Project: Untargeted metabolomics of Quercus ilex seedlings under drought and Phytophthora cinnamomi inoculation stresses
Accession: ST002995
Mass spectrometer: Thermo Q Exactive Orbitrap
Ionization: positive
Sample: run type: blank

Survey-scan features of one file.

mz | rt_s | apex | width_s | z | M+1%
315.2889 | 635 | 5.9e6 | 2 | 1 | 19
651.5524 | 635 | 4.9e6 | 2 | 1 | 40
265.2522 | 635 | 4.4e6 | 2 | 1 | 20
337.2708 | 635 | 3.9e8 | 2 | 1 | 21
353.2447 | 635 | 1.2e7 | 3 | 1 | 22
405.2581 | 635 | 5.6e6 | 2 | 1 | 23
615.4222 | 635 | 2.2e6 | 3 | 1 | 34
90.9764 | 638 | 1.1e7 | 3 | - | -
84.9595 | 638 | 2.2e7 | 3 | - | -
84.9595 | 640 | 2.1e7 | 1 | - | -
322.2712 | 640 | 2.0e6 | 2 | 1 | 23
278.2450 | 641 | 8.7e6 | 2 | 1 | 17
256.2630 | 642 | 4.6e6 | 2 | 1 | 19
335.2551 | 642 | 2.2e6 | 3 | 1 | 25
325.2708 | 643 | 5.2e6 | 3 | 1 | 19
369.2970 | 644 | 1.1e7 | 3 | 1 | 22
413.3231 | 644 | 1.0e7 | 3 | 1 | 24
457.3492 | 644 | 7.8e6 | 3 | 1 | 25
501.3754 | 644 | 3.9e6 | 3 | 1 | 29
353.2656 | 644 | 2.4e6 | 2 | - | -
304.2607 | 646 | 1.3e7 | 2 | 1 | 19
282.2788 | 646 | 4.9e6 | 2 | 1 | 20
356.2788 | 646 | 3.5e6 | 2 | 1 | 20
361.2343 | 646 | 2.6e6 | 2 | 1 | 23
87.0803 | 646 | 5.4e7 | 7 | - | -
249.1845 | 646 | 2.3e6 | 2 | 1 | 21
466.5338 | 647 | 2.1e6 | 2 | 1 | 28
185.0417 | 647 | 3.7e6 | 217 | 1 | 9
353.2657 | 648 | 2.4e7 | 2 | 1 | 19
90.9764 | 648 | 1.4e7 | 8 | - | -
87.0803 | 648 | 5.5e7 | 5 | - | -
84.9595 | 650 | 2.4e7 | 12 | - | -
90.9764 | 650 | 1.4e7 | 3 | - | -
379.2812 | 652 | 9.7e6 | 2 | 1 | 23
325.2708 | 652 | 3.1e6 | 2 | 1 | 17
413.3231 | 652 | 2.1e6 | 2 | 1 | 25
369.2969 | 652 | 2.7e6 | 2 | 1 | 22
494.5651 | 654 | 1.1e7 | 2 | 1 | 38
84.9595 | 657 | 2.4e7 | 3 | - | -
87.0803 | 658 | 6.2e7 | 1 | - | -
87.0803 | 660 | 6.5e7 | 3 | - | -
647.5689 | 660 | 2.3e7 | 2 | 1 | 42
625.5870 | 660 | 2.3e6 | 2 | 1 | 44
327.2202 | 660 | 3.1e6 | 2 | 1 | 17
350.3024 | 660 | 2.8e6 | 2 | 1 | 26
84.9595 | 661 | 2.3e7 | 2 | - | -
437.3230 | 661 | 2.5e6 | 2 | 1 | 23
481.3492 | 661 | 2.4e6 | 3 | 1 | 38
87.0803 | 661 | 6.3e7 | 1 | - | -
522.5966 | 661 | 3.3e7 | 2 | 1 | 42
306.2763 | 662 | 2.4e6 | 2 | 1 | 19
90.9765 | 664 | 1.9e7 | 14 | - | -
413.2659 | 664 | 8.4e7 | 2 | 1 | 25
429.2395 | 664 | 6.3e6 | 2 | 1 | 26
149.0229 | 664 | 4.7e6 | 49 | - | -
450.3571 | 664 | 2.8e6 | 2 | 1 | 36
803.5422 | 664 | 2.3e6 | 2 | 1 | 44
391.2837 | 665 | 1.4e7 | 2 | 1 | 25
84.9595 | 665 | 2.2e7 | 3 | - | -
393.2970 | 666 | 2.1e7 | 2 | 1 | 24
371.3150 | 666 | 2.2e6 | 2 | 1 | 24
381.2969 | 667 | 5.8e6 | 2 | 1 | 21
550.6277 | 668 | 3.1e7 | 2 | 1 | 42
481.2834 | 669 | 2.4e6 | 2 | 1 | 30
87.0803 | 669 | 6.6e7 | 2 | - | -
84.9595 | 669 | 2.4e7 | 3 | - | -
90.9765 | 671 | 2.0e7 | 9 | - | -
87.0803 | 672 | 6.9e7 | 3 | - | -
679.5475 | 672 | 5.0e6 | 2 | 1 | 47
87.0803 | 676 | 7.1e7 | 9 | - | -
101.0959 | 676 | 3.2e7 | 40 | - | -
84.9595 | 676 | 2.5e7 | 2 | - | -
90.9765 | 677 | 2.1e7 | 4 | - | -
419.3148 | 680 | 3.9e6 | 7 | 1 | 32
457.2707 | 680 | 2.9e6 | 6 | 1 | 31
441.2969 | 680 | 2.8e7 | 7 | 1 | 29
84.9595 | 681 | 2.7e7 | 5 | - | -
360.3230 | 681 | 4.7e6 | 2 | 1 | 27
87.0803 | 683 | 6.7e7 | 3 | - | -
455.3123 | 684 | 2.6e6 | 7 | 1 | 28
87.0803 | 685 | 7.2e7 | 3 | - | -
187.0574 | 686 | 1.3e7 | 214 | - | -
84.9595 | 687 | 2.6e7 | 3 | - | -
90.9765 | 688 | 2.4e7 | 10 | - | -
87.0803 | 691 | 7.6e7 | 7 | - | -
603.5426 | 694 | 2.1e6 | 2 | 1 | 33
84.9595 | 695 | 2.8e7 | 6 | - | -
469.3281 | 695 | 9.2e6 | 2 | 1 | 30
133.0344 | 698 | 7.4e7 | 52 | - | -
90.9765 | 699 | 2.6e7 | 12 | - | -
441.3331 | 699 | 3.2e6 | 2 | 1 | 29
87.0803 | 700 | 6.2e7 | 1 | - | -
133.0343 | 700 | 7.7e7 | 2 | - | -
87.0803 | 701 | 6.5e7 | 2 | - | -
133.0344 | 702 | 8.3e7 | 4 | - | -
90.9765 | 702 | 2.6e7 | 3 | - | -
116.1068 | 703 | 2.8e6 | 8 | - | -
90.9765 | 705 | 2.6e7 | 3 | - | -
84.9595 | 707 | 3.3e7 | 8 | - | -
90.9765 | 707 | 2.7e7 | 1 | - | -
